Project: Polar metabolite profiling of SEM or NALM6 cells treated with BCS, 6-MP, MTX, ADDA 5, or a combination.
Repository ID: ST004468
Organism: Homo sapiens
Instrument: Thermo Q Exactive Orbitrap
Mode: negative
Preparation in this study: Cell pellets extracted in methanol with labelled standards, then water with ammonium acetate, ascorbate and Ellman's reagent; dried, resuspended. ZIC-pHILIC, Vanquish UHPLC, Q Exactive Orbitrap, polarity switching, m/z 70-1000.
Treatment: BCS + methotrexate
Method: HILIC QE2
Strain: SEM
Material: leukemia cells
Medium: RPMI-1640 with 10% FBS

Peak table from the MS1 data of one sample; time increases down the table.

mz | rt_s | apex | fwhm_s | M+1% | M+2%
844.896 | 227 | 5.5e5 | 17 | - | -
257.941 | 227 | 3.9e5 | 7 | - | -
281.078 | 227 | 3.1e5 | 12 | - | -
258.874 | 227 | 2.8e5 | 3 | - | -
106.997 | 228 | 1.6e6 | 9 | - | -
153.990 | 228 | 1.2e6 | 10 | - | -
200.957 | 228 | 1.2e6 | 32 | - | -
366.970 | 228 | 8.9e5 | 6 | - | -
155.964 | 228 | 8.0e5 | 26 | - | -
229.954 | 228 | 7.4e5 | 16 | - | -
143.968 | 228 | 5.7e5 | 13 | - | -
430.941 | 228 | 5.0e5 | 9 | - | -
87.996 | 228 | 4.3e5 | 6 | - | -
233.977 | 228 | 4.3e5 | 9 | - | -
368.975 | 228 | 4.2e5 | 29 | - | -
288.974 | 228 | 4.1e5 | 8 | - | -
338.947 | 230 | 2.3e5 | 4 | - | -
303.984 | 230 | 2.2e5 | 6 | - | -
229.975 | 230 | 9.5e5 | 4 | - | -
147.021 | 230 | 8.1e5 | 6 | - | -
247.977 | 230 | 6.3e5 | 6 | - | -
200.984 | 230 | 5.9e5 | 6 | - | -
139.031 | 230 | 5.5e5 | 9 | - | -
242.005 | 230 | 5.1e5 | 13 | - | -
395.046 | 230 | 4.3e5 | 6 | - | -
372.958 | 230 | 4.0e5 | 6 | - | -
259.966 | 231 | 3.0e5 | 9 | - | -
293.953 | 231 | 5.2e5 | 4 | - | -
260.092 | 231 | 5.2e5 | 7 | - | -
214.010 | 231 | 4.0e5 | 6 | - | -
259.095 | 231 | 3.8e5 | 4 | - | -
395.023 | 233 | 4.9e5 | 6 | - | -
335.947 | 233 | 4.1e5 | 18 | - | -
128.965 | 233 | 2.2e6 | 43 | - | -
257.955 | 233 | 9.4e5 | 10 | - | -
261.989 | 233 | 7.8e5 | 13 | - | -
594.979 | 233 | 7.6e5 | 10 | - | -
394.916 | 233 | 6.0e5 | 10 | - | -
229.016 | 234 | 1.2e6 | 8 | - | -
255.063 | 234 | 1.1e6 | 10 | - | -
